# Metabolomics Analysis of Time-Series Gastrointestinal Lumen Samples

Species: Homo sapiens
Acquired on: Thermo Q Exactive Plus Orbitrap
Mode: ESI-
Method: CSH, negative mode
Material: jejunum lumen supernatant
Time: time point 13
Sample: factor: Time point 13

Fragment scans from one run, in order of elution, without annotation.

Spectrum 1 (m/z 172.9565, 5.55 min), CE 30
154.9458 100.00
172.9565 20.32

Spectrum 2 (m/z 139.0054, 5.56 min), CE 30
96.9585 100.00
139.0051 23.41

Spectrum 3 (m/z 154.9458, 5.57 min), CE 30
72.9916 1.89
82.9122 1.11
154.9458 100.00

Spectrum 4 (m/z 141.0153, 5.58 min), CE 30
81.5826 91.26
115.6237 100.00

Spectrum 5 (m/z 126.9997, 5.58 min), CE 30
77.6569 74.00
79.0593 100.00
80.4284 81.20
110.3299 85.38

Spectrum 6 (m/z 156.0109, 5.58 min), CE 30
79.9794 3.13
92.0490 47.00
156.0110 100.00

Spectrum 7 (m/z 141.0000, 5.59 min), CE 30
72.2258 89.55
100.5625 95.07
123.6664 96.44
139.1174 100.00

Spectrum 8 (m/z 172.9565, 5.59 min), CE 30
154.9458 100.00
172.9564 19.51

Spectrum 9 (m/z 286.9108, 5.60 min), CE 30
214.9117 7.91
232.9236 100.00

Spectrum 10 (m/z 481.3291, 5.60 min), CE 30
71.3535 71.58
73.6939 70.02
225.7622 84.72
391.2340 100.00

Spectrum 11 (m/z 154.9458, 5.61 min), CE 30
71.9212 0.97
72.9915 1.83
87.9258 0.87
113.9736 0.87
142.0577 0.89
154.9458 100.00

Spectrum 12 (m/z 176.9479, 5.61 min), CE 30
94.9792 7.38
156.9415 100.00
158.9380 10.01
176.9481 15.93

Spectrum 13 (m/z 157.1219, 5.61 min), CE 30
75.0070 3.71
80.0819 2.46
93.0522 5.37
96.9743 3.83
98.9376 13.35
113.0951 3.09
113.9245 60.99
157.1218 100.00

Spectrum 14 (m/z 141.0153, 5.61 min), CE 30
72.5047 94.58
73.7365 92.09
118.7836 100.00

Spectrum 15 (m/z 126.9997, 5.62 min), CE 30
85.6409 100.00
89.3079 80.65
102.7921 96.19

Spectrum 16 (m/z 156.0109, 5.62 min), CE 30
78.9718 1.80
79.9795 3.56
92.0490 43.21
156.0109 100.00

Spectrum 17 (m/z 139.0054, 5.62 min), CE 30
78.9725 5.10
85.4580 4.79
96.9585 100.00
139.0054 30.18

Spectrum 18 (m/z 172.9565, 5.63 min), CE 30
154.9458 100.00
172.9564 19.59

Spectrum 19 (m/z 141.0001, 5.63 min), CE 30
79.9551 97.16
87.7703 100.00
93.1601 97.22

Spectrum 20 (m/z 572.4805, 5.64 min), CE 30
101.9950 96.04
203.0778 87.16
338.0033 99.32
353.2909 100.00

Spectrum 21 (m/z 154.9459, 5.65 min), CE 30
72.9914 3.62
115.6562 1.03
132.5636 1.02
154.9457 100.00

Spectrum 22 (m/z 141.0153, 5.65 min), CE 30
104.1271 100.00
105.9984 91.89
113.3561 91.75

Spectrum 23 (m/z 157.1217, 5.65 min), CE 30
75.0071 5.91
98.9378 14.05
113.0948 3.35
113.9246 63.96
157.1218 100.00

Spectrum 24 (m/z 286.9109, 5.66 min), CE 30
232.9236 100.00

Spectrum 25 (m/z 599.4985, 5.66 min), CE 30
89.7148 82.81
106.9730 93.95
129.9749 100.00
138.4960 78.22
149.2936 81.05
201.2268 93.16

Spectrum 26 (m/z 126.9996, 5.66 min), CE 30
72.2847 88.32
92.4077 95.48
93.7721 100.00
97.2203 88.03

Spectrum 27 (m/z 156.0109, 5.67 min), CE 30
79.9795 3.60
92.0490 46.44
156.0110 100.00

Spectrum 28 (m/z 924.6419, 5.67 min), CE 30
96.9583 10.13
203.0614 2.54
233.7579 2.12
289.9571 2.00
334.9859 2.09
461.8391 2.39
924.6425 100.00

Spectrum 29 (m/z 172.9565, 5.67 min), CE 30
154.9458 100.00
172.9564 20.47

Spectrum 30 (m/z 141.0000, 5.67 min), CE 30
76.5573 96.29
134.8751 100.00
